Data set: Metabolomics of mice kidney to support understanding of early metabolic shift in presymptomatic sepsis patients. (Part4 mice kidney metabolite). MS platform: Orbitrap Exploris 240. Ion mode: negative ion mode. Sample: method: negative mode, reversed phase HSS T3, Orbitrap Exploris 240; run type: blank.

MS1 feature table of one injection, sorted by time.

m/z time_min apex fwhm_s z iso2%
133.906 0.05 7.1e4 4 - -
238.937 0.08 3.4e4 10 - -
231.871 0.09 7.8e4 57 - -
209.834 0.11 1.1e5 8 - -
221.842 0.11 1.1e5 10 - -
197.808 0.11 8.1e4 5 - -
195.811 0.11 5.6e4 5 - -
159.897 0.11 5.4e4 8 - -
102.934 0.11 4.7e4 5 - -
328.893 0.11 3.9e4 17 - -
200.859 0.11 2.8e4 5 - -
179.842 0.11 2.6e4 7 - -
169.925 0.12 1.3e5 10 - -
219.863 0.12 1.2e5 8 - -
123.878 0.12 6.4e4 10 - -
165.844 0.12 5.6e4 6 - -
279.906 0.12 3.9e4 8 - -
351.828 0.12 3.9e4 10 - -
257.819 0.12 3.5e4 7 - -
209.922 0.12 3.4e4 8 - -
173.876 0.12 3.3e4 8 - -
189.870 0.13 1.0e5 6 - -
148.879 0.13 7.1e4 9 - -
234.924 0.13 6.6e4 12 - -
238.875 0.13 6.5e4 8 - -
237.930 0.13 4.4e4 52 - -
230.843 0.13 2.5e4 6 - -
131.952 0.15 5.7e4 12 - -
136.902 0.15 4.5e4 10 - -
340.836 0.15 2.7e4 18 - -
673.705 0.15 2.6e4 4 - -
143.935 0.16 1.3e5 56 - -
219.952 0.16 6.2e4 12 - -
342.832 0.16 4.1e4 9 - -
184.957 0.17 7.2e4 17 - -
451.808 0.17 3.4e4 13 - -
320.864 0.17 3.2e4 9 - -
492.794 0.17 3.2e4 26 - -
478.817 0.17 2.7e4 9 - -
150.983 0.18 9.0e4 22 - -
232.931 0.18 7.8e4 33 - -
654.719 0.18 5.8e4 8 - -
292.869 0.18 3.4e4 10 - -
533.775 0.18 3.3e4 6 - -
566.721 0.18 3.3e4 12 - -
175.942 0.18 2.9e4 14 - -
557.870 0.18 2.8e4 6 - -
539.788 0.18 2.6e4 12 - -
494.790 0.19 1.3e5 10 1 48
330.887 0.19 9.2e4 11 - -
453.786 0.19 9.2e4 20 1 -
274.859 0.19 8.8e4 53 - -
145.941 0.19 8.3e4 13 - -
611.717 0.19 7.6e4 10 1 28
207.919 0.19 5.9e4 9 - -
163.929 0.19 5.4e4 10 - -
420.790 0.19 4.4e4 11 - -
509.797 0.19 4.3e4 10 - -
123.911 0.19 4.0e4 13 - -
258.916 0.19 3.8e4 12 - -
486.786 0.19 3.5e4 13 - -
521.774 0.19 3.1e4 15 - -
339.838 0.19 3.1e4 18 - -
126.952 0.19 3.0e4 23 - -
101.952 0.19 2.7e4 10 - -
300.832 0.19 2.5e4 12 - -
552.724 0.19 2.5e4 8 - -
102.934 0.20 1.2e5 12 - -
554.719 0.20 9.1e4 7 - -
328.827 0.20 8.8e4 10 - -
482.790 0.20 8.2e4 8 1 -
138.907 0.20 7.6e4 11 - -
188.942 0.20 6.8e4 18 - -
335.862 0.20 6.7e4 7 - -
334.864 0.20 6.3e4 8 - -
262.858 0.20 5.9e4 9 - -
100.904 0.20 5.8e4 9 - -
212.882 0.20 5.8e4 22 - -
280.869 0.20 5.4e4 6 - -
316.870 0.20 5.0e4 5 - -
408.789 0.20 5.0e4 11 - -
263.866 0.20 4.7e4 40 - -
203.906 0.20 4.3e4 10 - -
229.937 0.20 4.2e4 21 - -
556.719 0.20 4.1e4 9 - -
172.938 0.20 4.0e4 22 - -
447.814 0.20 3.9e4 14 - -
322.879 0.20 3.3e4 6 - -
264.874 0.20 3.2e4 8 - -
646.686 0.20 3.0e4 12 - -
327.831 0.20 2.7e4 9 - -
294.869 0.20 2.6e4 8 - -
476.776 0.20 2.6e4 10 - -
164.929 0.20 2.6e4 7 - -
497.813 0.20 2.6e4 8 - -
100.905 0.21 1.1e5 8 - -
349.868 0.21 1.0e5 8 - -
128.878 0.21 8.7e4 18 - -
498.785 0.21 8.5e4 10 - -
188.933 0.21 8.0e4 13 - -
121.913 0.21 7.8e4 10 - -
159.887 0.21 7.5e4 14 - -
298.835 0.21 6.5e4 9 - -
346.865 0.21 6.0e4 50 - -
197.890 0.21 5.7e4 16 - -
189.932 0.21 5.2e4 18 - -
100.954 0.21 4.8e4 16 - -
252.830 0.21 4.7e4 8 - -
321.872 0.21 4.4e4 8 - -
142.897 0.21 3.9e4 8 - -
297.827 0.21 3.4e4 14 - -
349.836 0.21 3.0e4 10 - -
185.947 0.21 3.0e4 34 - -
159.916 0.21 2.8e4 11 - -
182.897 0.23 1.1e5 13 - -
161.885 0.23 5.2e4 16 - -
147.939 0.23 4.8e4 14 - -
168.946 0.23 4.7e4 18 - -
476.818 0.23 4.4e4 11 - -
599.717 0.23 2.9e4 16 - -
171.941 0.23 2.6e4 28 - -
196.805 0.23 2.6e4 8 - -
234.761 0.24 1.2e5 15 - -
461.795 0.24 1.1e5 43 - -
138.860 0.24 7.7e4 20 - -
236.759 0.24 5.7e4 14 - -
102.902 0.24 5.6e4 13 - -
484.789 0.24 3.9e4 15 - -
562.727 0.24 3.5e4 9 - -
198.803 0.24 3.0e4 10 - -
178.904 0.24 2.5e4 13 - -
126.881 0.25 1.3e5 18 - -
172.868 0.25 1.0e5 18 - -
210.885 0.25 7.1e4 18 - -
92.920 0.25 5.3e4 12 - -
255.770 0.25 4.9e4 13 - -
187.861 0.25 4.9e4 22 - -
270.866 0.25 4.6e4 9 - -
340.855 0.25 4.6e4 12 - -
336.835 0.25 4.3e4 23 - -
316.801 0.25 4.2e4 10 - -
418.796 0.25 3.8e4 8 - -
174.865 0.25 3.1e4 9 - -
318.798 0.25 3.1e4 12 - -
149.887 0.25 3.1e4 20 - -
318.867 0.25 3.1e4 18 - -
306.868 0.25 2.8e4 13 - -
230.766 0.26 1.1e5 15 - -
416.797 0.26 8.2e4 22 - -
342.871 0.26 3.8e4 12 - -
193.877 0.26 3.8e4 15 - -
253.773 0.26 3.7e4 8 - -
180.879 0.26 3.3e4 24 - -
257.768 0.26 2.8e4 15 - -
178.880 0.27 7.5e4 22 - -
200.933 0.27 6.9e4 41 - -
142.947 0.27 5.3e4 37 - -
334.838 0.28 1.2e5 22 1 -
153.900 0.28 5.2e4 18 - -
345.868 0.28 3.3e4 15 - -
188.908 0.28 3.1e4 24 - -
189.858 0.28 3.0e4 18 - -
169.945 0.30 3.4e4 34 - -
459.799 0.31 3.3e4 29 - -
406.768 0.31 2.5e4 13 - -
162.839 0.32 1.3e5 58 - -
159.869 0.32 1.2e5 26 - -
215.927 0.33 3.8e4 26 - -
305.860 0.33 2.7e4 29 - -
196.941 0.34 1.1e5 43 - -
387.794 0.38 3.2e4 29 - -
161.926 0.39 4.4e4 57 - -
123.878 0.40 7.3e4 9 - -
462.797 0.40 3.4e4 42 - -
197.940 0.41 1.0e5 48 - -
199.936 0.49 6.8e4 40 - -
102.934 0.52 9.2e4 17 - -
87.925 0.53 4.0e4 55 - -
205.936 0.55 5.3e4 56 - -
463.794 0.57 1.2e5 49 - -
315.864 0.57 9.4e4 45 - -
107.907 0.57 3.2e4 35 - -
660.709 0.57 2.7e4 40 - -
151.897 0.61 5.2e4 39 - -
228.897 0.61 2.9e4 28 - -
208.934 0.62 3.6e4 14 - -
143.884 0.65 1.0e5 41 - -
191.867 0.65 3.0e4 32 - -
133.907 0.68 1.2e5 44 - -
195.811 0.68 6.8e4 32 - -
257.857 0.68 2.7e4 29 - -
136.905 0.68 2.6e4 28 - -
173.926 0.70 1.0e5 26 - -
85.947 0.70 1.0e5 4 - -
210.879 0.70 7.8e4 30 - -
145.881 0.70 7.3e4 35 - -
119.908 0.70 6.5e4 3 - -
122.894 0.70 6.0e4 35 - -
171.879 0.70 5.4e4 33 - -
117.936 0.70 4.8e4 57 - -
285.853 0.70 4.3e4 8 - -
115.921 0.70 3.7e4 10 - -
99.926 0.70 2.9e4 10 - -
218.868 0.70 2.8e4 31 - -
101.934 0.70 2.8e4 8 - -
261.851 0.70 2.7e4 33 - -
220.909 0.71 6.6e4 38 - -
236.930 0.72 1.1e5 53 - -
320.864 0.72 3.2e4 36 - -
267.848 0.72 2.7e4 38 - -
150.876 0.73 3.8e4 33 - -
217.871 0.73 2.5e4 36 - -
125.899 0.75 6.0e4 40 - -
455.759 0.75 3.5e4 41 - -
216.870 0.75 3.5e4 16 - -
148.879 0.78 1.0e5 37 - -
91.912 0.78 9.8e4 44 - -
226.901 0.78 6.8e4 40 - -
158.908 0.78 4.9e4 44 - -
500.784 0.78 4.5e4 35 - -
177.845 0.78 3.9e4 33 - -
173.876 0.78 3.6e4 30 - -
455.786 0.78 3.4e4 50 - -
352.853 0.80 7.7e4 52 - -
165.844 0.80 7.2e4 33 - -
228.846 0.80 6.9e4 30 - -
242.887 0.80 6.7e4 34 - -
155.910 0.80 6.4e4 40 - -
195.907 0.80 4.0e4 39 - -
93.909 0.80 3.3e4 30 - -
212.876 0.80 3.1e4 27 - -
171.904 0.80 3.0e4 20 - -
255.822 0.83 4.9e4 35 - -
248.904 0.86 8.8e4 41 - -
213.873 0.87 1.2e5 35 - -
169.907 0.87 7.9e4 40 - -
232.859 0.87 2.7e4 25 - -
224.921 0.87 2.5e4 39 - -
123.878 0.88 1.0e5 33 - -
293.885 0.88 1.0e5 25 - -
265.890 0.88 9.8e4 25 - -
197.808 0.88 8.3e4 33 - -
240.872 0.88 5.4e4 30 - -
309.856 0.88 3.9e4 49 - -
179.842 0.88 3.8e4 25 - -
295.882 0.88 3.5e4 18 - -
159.894 0.88 2.8e4 18 - -
203.889 0.88 2.7e4 15 - -
238.875 0.89 1.2e5 35 - -
275.918 0.91 8.7e4 25 - -
283.856 0.91 6.4e4 19 - -
230.843 0.91 5.1e4 26 - -
199.805 0.91 4.1e4 28 - -
159.860 0.91 4.0e4 8 - -
103.920 0.92 5.5e4 53 - -
267.887 0.92 3.4e4 19 - -
342.824 0.93 2.6e4 23 - -
303.913 0.94 8.5e4 28 - -
257.819 0.94 5.4e4 35 - -
141.913 0.94 5.2e4 36 - -
362.875 0.96 1.3e5 8 1 -
295.905 0.98 7.1e4 3 - -
195.968 0.98 6.4e4 4 - -
148.984 0.98 6.3e4 4 - -
250.908 0.98 4.6e4 5 - -
424.833 0.98 3.7e4 4 - -
118.993 0.99 1.2e5 6 - -
278.903 0.99 1.2e5 4 - -
204.974 0.99 1.1e5 4 - -
168.949 0.99 1.1e5 4 - -
219.950 0.99 1.0e5 3 - -
175.983 0.99 8.9e4 3 - -
201.071 0.99 7.6e4 5 - -
298.924 0.99 6.5e4 3 - -
296.913 0.99 6.0e4 4 - -
270.929 0.99 5.9e4 4 - -
221.988 0.99 5.6e4 4 - -
250.980 0.99 4.6e4 6 - -
223.963 0.99 4.5e4 4 - -
170.946 0.99 4.5e4 4 - -
203.074 0.99 3.8e4 6 - -
218.970 1.01 1.0e5 5 - -
194.990 1.01 9.0e4 5 - -
203.087 1.01 6.8e4 4 - -
87.009 1.01 4.1e4 32 - -
192.929 1.02 1.2e5 7 - -
104.929 1.02 1.1e5 4 - -
103.931 1.02 1.1e5 4 - -
304.914 1.02 1.1e5 2 - -
193.927 1.02 9.7e4 4 - -
323.885 1.02 7.9e4 2 - -
322.887 1.02 5.0e4 3 - -
258.951 1.02 3.7e4 5 - -
182.955 1.03 1.2e5 5 - -
108.989 1.03 9.5e4 4 - -
148.939 1.03 6.0e4 4 - -
339.857 1.03 5.2e4 4 - -
130.940 1.03 4.0e4 6 - -
257.955 1.03 3.6e4 6 - -
230.956 1.04 7.4e4 4 - -
239.903 1.04 6.5e4 4 - -
154.974 1.04 5.7e4 4 - -
303.913 1.04 3.1e4 3 - -
226.900 1.04 2.9e4 4 - -
169.907 1.05 4.4e4 3 - -
117.929 1.05 3.7e4 10 - -
98.907 1.06 1.1e5 2 - -
220.909 1.06 7.1e4 4 - -
210.884 1.06 5.5e4 3 - -
258.916 1.08 1.2e5 4 - -
180.879 1.08 1.2e5 3 - -
530.866 1.08 8.0e4 2 - -
203.906 1.08 7.3e4 3 - -
600.853 1.08 2.8e4 2 - -
212.882 1.08 2.6e4 6 - -
371.901 1.09 5.1e4 3 - -
84.991 1.09 3.8e4 5 - -
334.911 1.09 3.5e4 3 - -
299.919 1.09 2.7e4 8 - -
232.925 1.10 9.8e4 4 - -
140.917 1.10 8.2e4 4 - -
128.878 1.10 8.0e4 6 - -
138.860 1.10 6.2e4 5 - -
370.869 1.10 4.6e4 4 - -
384.862 1.10 4.0e4 4 - -
193.877 1.10 4.0e4 5 - -
232.764 1.10 3.9e4 6 - -
122.907 1.10 3.5e4 4 - -
234.761 1.10 3.3e4 5 - -
149.887 1.10 3.1e4 4 - -
179.842 1.12 1.3e5 3 - -
154.947 1.12 1.3e5 23 - -
170.871 1.12 1.2e5 6 - -
119.908 1.12 1.2e5 5 - -
177.845 1.12 9.1e4 4 - -
228.846 1.12 9.0e4 9 - -
172.868 1.12 8.5e4 6 - -
203.844 1.12 8.5e4 3 - -
211.831 1.12 6.1e4 2 - -
102.957 1.12 5.8e4 4 - -
157.863 1.12 5.7e4 8 - -
159.854 1.12 5.5e4 2 - -
230.843 1.12 4.6e4 10 - -
181.839 1.12 4.5e4 2 - -
292.891 1.12 3.9e4 5 - -
206.840 1.12 3.9e4 2 - -
121.905 1.12 3.6e4 3 - -
159.860 1.12 3.3e4 10 - -
215.905 1.12 3.3e4 5 - -
167.841 1.12 2.9e4 4 - -
173.957 1.12 2.8e4 2 - -
220.845 1.13 1.3e5 2 - -
167.837 1.13 1.3e5 2 - -
217.851 1.13 1.2e5 3 - -
278.828 1.13 1.2e5 2 - -
261.814 1.13 1.1e5 3 - -
174.829 1.13 9.9e4 4 - -
280.825 1.13 8.7e4 2 - -
222.842 1.13 8.2e4 3 - -
279.856 1.13 8.1e4 3 - -
183.848 1.13 6.6e4 5 - -
158.847 1.13 4.9e4 3 - -
325.862 1.13 4.9e4 3 - -
242.852 1.13 4.6e4 5 - -
310.902 1.13 4.5e4 3 - -
134.895 1.13 3.5e4 6 - -
185.845 1.13 3.5e4 3 - -
281.853 1.13 3.2e4 3 - -
333.839 1.13 2.7e4 3 - -
176.826 1.13 2.6e4 3 - -
210.950 1.14 1.1e5 5 - -
228.960 1.14 8.6e4 5 - -
275.880 1.14 6.1e4 6 - -
339.838 1.14 4.9e4 3 - -
185.884 1.14 4.8e4 5 - -
251.787 1.14 4.2e4 4 - -
247.885 1.14 3.2e4 5 - -
249.789 1.14 2.7e4 4 - -
285.908 1.15 3.4e4 5 - -
227.879 1.15 2.5e4 5 - -
257.914 1.17 7.6e4 5 - -
223.901 1.18 9.1e4 7 - -
293.885 1.18 6.9e4 4 - -
265.889 1.18 6.1e4 5 - -
246.965 1.18 4.7e4 5 - -
151.897 1.18 3.4e4 4 - -
189.858 1.18 3.3e4 8 - -
159.887 1.18 3.0e4 4 - -
153.900 1.18 3.0e4 4 - -
208.977 1.18 2.6e4 4 - -
122.894 1.19 1.1e5 3 - -
133.907 1.19 9.9e4 4 - -
148.879 1.19 9.3e4 5 - -
213.873 1.19 9.0e4 11 - -
224.921 1.19 7.4e4 3 - -
169.907 1.19 7.0e4 5 - -
232.859 1.19 6.0e4 3 - -
303.913 1.19 5.9e4 4 - -
275.919 1.19 5.8e4 4 - -
214.892 1.19 5.7e4 4 - -
